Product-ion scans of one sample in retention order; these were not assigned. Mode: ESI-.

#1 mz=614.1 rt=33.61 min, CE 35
539.8: 5
545.8: 16
551.0: 10
556.2: 12
557.9: 26
560.4: 15
567.9: 100

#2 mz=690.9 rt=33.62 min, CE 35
482.6: 26
545.1: 32
617.3: 11
619.9: 25
645.4: 73
658.4: 70
668.3: 47
672.1: 69
673.2: 65
676.1: 37
690.6: 100

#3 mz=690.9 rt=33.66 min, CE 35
530.3: 13
557.1: 11
586.8: 18
622.1: 37
623.2: 16
644.9: 59
646.9: 10
648.0: 8
655.3: 13
658.3: 12
663.9: 100
667.7: 17
672.6: 38
675.7: 8

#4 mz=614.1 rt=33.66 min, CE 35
523.8: 19
526.6: 12
555.9: 7
558.2: 17
567.9: 51
577.3: 24
578.0: 55
591.2: 100
596.0: 34
596.6: 21
600.6: 31
605.3: 44

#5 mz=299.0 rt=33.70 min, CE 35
253.1: 100
263.0: 3
275.6: 2

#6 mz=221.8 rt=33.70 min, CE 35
96.7: 2
177.7: 8
203.2: 21
203.9: 100
206.9: 6
221.8: 7

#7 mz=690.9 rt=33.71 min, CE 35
599.5: 57
644.7: 23
652.0: 29
655.8: 16
658.1: 34
662.4: 66
667.8: 100
672.4: 45
681.6: 58
690.7: 28

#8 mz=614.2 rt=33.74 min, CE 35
328.1: 48
468.1: 46
501.9: 34
533.7: 43
539.9: 77
541.0: 21
567.5: 40
568.2: 10
569.8: 14
576.9: 100
595.6: 30
596.7: 9
598.9: 11

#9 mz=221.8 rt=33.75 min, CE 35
119.1: 4
126.1: 15
139.2: 6
176.0: 16
177.9: 32
196.2: 5
203.3: 45
204.0: 100
206.9: 4
221.9: 14

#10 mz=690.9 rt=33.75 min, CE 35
623.1: 52
626.8: 35
628.7: 35
643.9: 67
644.8: 100
659.0: 77
664.2: 40
672.7: 71
674.8: 89
676.7: 26

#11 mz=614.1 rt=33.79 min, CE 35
468.1: 11
552.3: 13
567.6: 5
569.2: 100
573.1: 8
585.9: 9
588.9: 19
595.7: 35
614.4: 3

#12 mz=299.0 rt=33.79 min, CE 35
253.0: 100
281.1: 2

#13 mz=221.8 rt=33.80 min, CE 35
126.9: 2
163.9: 3
176.7: 15
178.0: 33
185.8: 5
203.3: 34
204.0: 100
221.9: 12

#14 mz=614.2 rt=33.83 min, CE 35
523.8: 17
526.1: 33
526.7: 5
530.2: 22
557.9: 21
583.9: 34
589.9: 47
595.5: 46
596.1: 11
597.1: 14
613.8: 100

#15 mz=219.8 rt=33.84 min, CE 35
96.0: 2
107.8: 3
173.1: 6
175.2: 3
176.2: 4
183.9: 13
201.2: 100
201.9: 93
204.8: 22
220.0: 19

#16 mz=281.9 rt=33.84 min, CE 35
167.0: 3
185.1: 3
236.0: 100
237.0: 4
238.0: 10
245.7: 3
263.9: 13
266.0: 2

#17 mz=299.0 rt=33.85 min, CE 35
253.0: 100
281.1: 5

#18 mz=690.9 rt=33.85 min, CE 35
483.2: 21
566.8: 10
603.6: 26
622.6: 22
645.0: 56
648.8: 43
657.8: 20
661.8: 65
665.8: 12
668.8: 5
672.0: 34
672.7: 45
681.8: 100

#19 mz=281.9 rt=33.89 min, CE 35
236.0: 100
237.3: 7
238.1: 16
245.9: 13
263.9: 16

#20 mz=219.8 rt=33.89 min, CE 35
99.1: 3
146.1: 5
147.1: 5
172.7: 6
174.8: 3
175.8: 13
183.5: 6
184.1: 4
201.2: 100
201.9: 89
204.8: 8
219.8: 3

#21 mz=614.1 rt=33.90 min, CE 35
258.7: 18
346.2: 8
500.3: 10
518.1: 23
540.2: 49
541.2: 14
558.4: 17
567.9: 15
570.6: 15
583.0: 18
586.9: 10
591.5: 16
596.3: 100
597.0: 6
600.0: 18
601.1: 17

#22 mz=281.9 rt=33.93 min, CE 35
178.2: 3
235.9: 100
237.2: 8
238.1: 11
245.9: 3
254.0: 2
261.0: 2
263.8: 6

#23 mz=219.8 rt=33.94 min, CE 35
131.8: 4
173.0: 9
174.1: 6
175.9: 21
177.0: 7
182.9: 5
183.9: 21
191.2: 3
201.1: 72
202.0: 100
219.9: 21

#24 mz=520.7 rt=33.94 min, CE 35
251.0: 37
283.6: 17
384.1: 80
415.0: 41
434.8: 42
459.1: 33
474.4: 44
475.2: 80
476.6: 96
478.2: 12
483.9: 12
485.1: 31
497.9: 22
501.8: 13
502.9: 28
505.0: 64
511.4: 100

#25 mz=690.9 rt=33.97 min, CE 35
235.0: 33
628.9: 39
644.8: 100
672.7: 68
682.0: 26

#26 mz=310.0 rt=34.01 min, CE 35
179.3: 2
217.8: 8
236.9: 9
263.2: 8
264.8: 28
265.9: 100
274.2: 2
295.0: 11

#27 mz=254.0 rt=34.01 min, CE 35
127.2: 3
179.9: 5
191.5: 2
206.9: 35
207.9: 100
209.1: 17
210.2: 19
216.1: 6
218.0: 47
223.6: 5
226.4: 2
236.1: 60
239.2: 4
240.1: 12

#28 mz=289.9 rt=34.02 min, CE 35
142.0: 3
174.7: 11
175.9: 6
191.0: 5
200.0: 7
202.0: 3
242.0: 6
243.2: 12
244.0: 99
245.3: 27
246.3: 8
251.9: 53
253.4: 10
254.1: 100
255.1: 93
261.2: 9
269.9: 10
271.2: 29
272.1: 75
275.0: 80

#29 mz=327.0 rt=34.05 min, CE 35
231.0: 2
235.1: 2
281.1: 100
283.2: 4

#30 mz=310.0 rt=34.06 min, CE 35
217.9: 3
237.0: 3
238.2: 5
263.0: 7
264.9: 24
266.0: 100
281.5: 2
292.0: 3
295.1: 11

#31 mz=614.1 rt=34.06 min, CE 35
293.2: 11
479.8: 51
528.2: 8
540.9: 100
543.5: 65
545.9: 40
551.7: 5
558.2: 8
567.7: 20
569.3: 90
570.0: 14
586.9: 13
590.7: 81
597.1: 41
606.3: 38

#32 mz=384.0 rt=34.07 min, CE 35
201.7: 4
220.7: 3
235.9: 2
245.0: 6
253.1: 6
294.1: 40
295.9: 6
312.1: 5
315.9: 3
322.0: 4
337.3: 47
338.1: 62
339.0: 12
340.0: 37
341.0: 7
342.3: 4
348.1: 5
352.1: 8
353.2: 21
354.1: 4
357.7: 16
366.0: 40
366.9: 2
369.1: 100
370.2: 54
384.3: 4

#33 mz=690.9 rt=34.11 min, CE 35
578.8: 23
607.0: 95
611.9: 36
644.0: 13
650.1: 75
652.2: 24
656.1: 100
658.6: 88
672.0: 58
676.9: 86
682.4: 89
683.1: 22

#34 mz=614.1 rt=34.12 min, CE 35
229.1: 40
516.1: 17
542.6: 13
556.9: 41
568.1: 67
569.0: 18
570.1: 39
577.9: 72
587.0: 74
595.9: 93
605.0: 100

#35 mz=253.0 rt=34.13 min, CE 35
207.1: 100
209.0: 17

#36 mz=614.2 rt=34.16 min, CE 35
495.8: 32
517.8: 100
525.9: 73
568.0: 88
578.7: 57
587.0: 13
595.4: 18
596.1: 10
598.1: 8

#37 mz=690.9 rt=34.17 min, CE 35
441.4: 30
605.8: 10
634.7: 5
638.8: 4
644.8: 100
646.0: 27
652.7: 14
655.0: 5
672.6: 10
674.5: 14
681.5: 73
682.1: 10

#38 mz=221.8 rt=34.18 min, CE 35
176.0: 6
177.2: 3
178.1: 42
185.9: 11
203.0: 20
204.0: 100
221.9: 13

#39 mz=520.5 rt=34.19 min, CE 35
384.3: 10
423.4: 19
463.0: 13
473.9: 75
476.0: 30
477.0: 50
501.8: 100
505.9: 10
507.9: 11

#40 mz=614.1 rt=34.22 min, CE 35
484.0: 11
524.9: 72
527.6: 23
550.2: 46
566.0: 18
567.8: 56
576.1: 100
577.8: 41
591.9: 48
599.5: 48
601.0: 96
610.7: 33

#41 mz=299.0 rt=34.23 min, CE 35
207.0: 4
237.3: 2
253.1: 100
254.9: 3
281.2: 8

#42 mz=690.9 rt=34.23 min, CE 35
488.3: 17
543.3: 23
545.2: 22
590.9: 19
644.9: 100
646.3: 27
659.3: 31
668.6: 59
681.3: 24
683.6: 90
690.7: 39

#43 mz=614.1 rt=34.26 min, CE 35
285.3: 13
383.1: 85
392.6: 29
396.3: 73
464.4: 31
480.0: 20
506.9: 29
523.9: 57
528.1: 69
549.8: 100
554.8: 21
560.1: 70
562.8: 47
568.2: 41
570.2: 22
571.2: 31
576.8: 17
578.1: 71
581.5: 29
582.7: 34
584.0: 63
586.1: 37
596.2: 93
605.0: 72

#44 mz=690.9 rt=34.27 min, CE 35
417.6: 22
467.7: 31
547.2: 24
617.5: 17
622.0: 11
622.9: 98
626.8: 64
644.9: 62
667.3: 12
673.0: 53
675.5: 83
681.5: 100
690.8: 26

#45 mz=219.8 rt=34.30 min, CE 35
124.1: 3
146.1: 3
191.1: 5
201.1: 56
201.8: 100
205.0: 11
220.0: 8

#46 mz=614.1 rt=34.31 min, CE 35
463.3: 54
518.0: 32
522.9: 17
523.8: 41
528.6: 48
545.9: 48
551.5: 29
552.8: 28
566.9: 61
567.8: 66
570.0: 24
586.5: 39
590.8: 80
595.0: 17
596.0: 100

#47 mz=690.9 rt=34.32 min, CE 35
236.2: 15
350.1: 16
491.5: 33
620.6: 24
644.7: 18
645.4: 26
659.8: 39
663.5: 100
672.6: 25
673.4: 66

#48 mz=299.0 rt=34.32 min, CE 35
207.0: 2
253.0: 100
255.1: 4
261.9: 2
281.0: 9
283.1: 5

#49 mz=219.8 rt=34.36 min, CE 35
146.0: 5
149.9: 2
166.2: 3
172.9: 5
173.9: 4
175.9: 17
201.2: 100
201.9: 85
203.1: 3
204.2: 6
204.8: 10
219.6: 2

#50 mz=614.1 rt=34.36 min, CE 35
525.7: 39
528.0: 12
528.7: 14
545.8: 8
558.8: 59
567.8: 26
578.5: 29
590.8: 44
595.5: 77
596.6: 100
597.2: 21
605.0: 9
613.8: 42

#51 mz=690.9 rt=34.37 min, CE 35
555.0: 59
567.5: 44
593.6: 29
644.6: 16
651.6: 17
658.1: 16
663.8: 64
672.7: 100
682.7: 53

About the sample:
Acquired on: LTQ-FT (Thermo Fisher Scientific)
Sample: a blank or control run
Dataset: LC-MS analysis of parsley
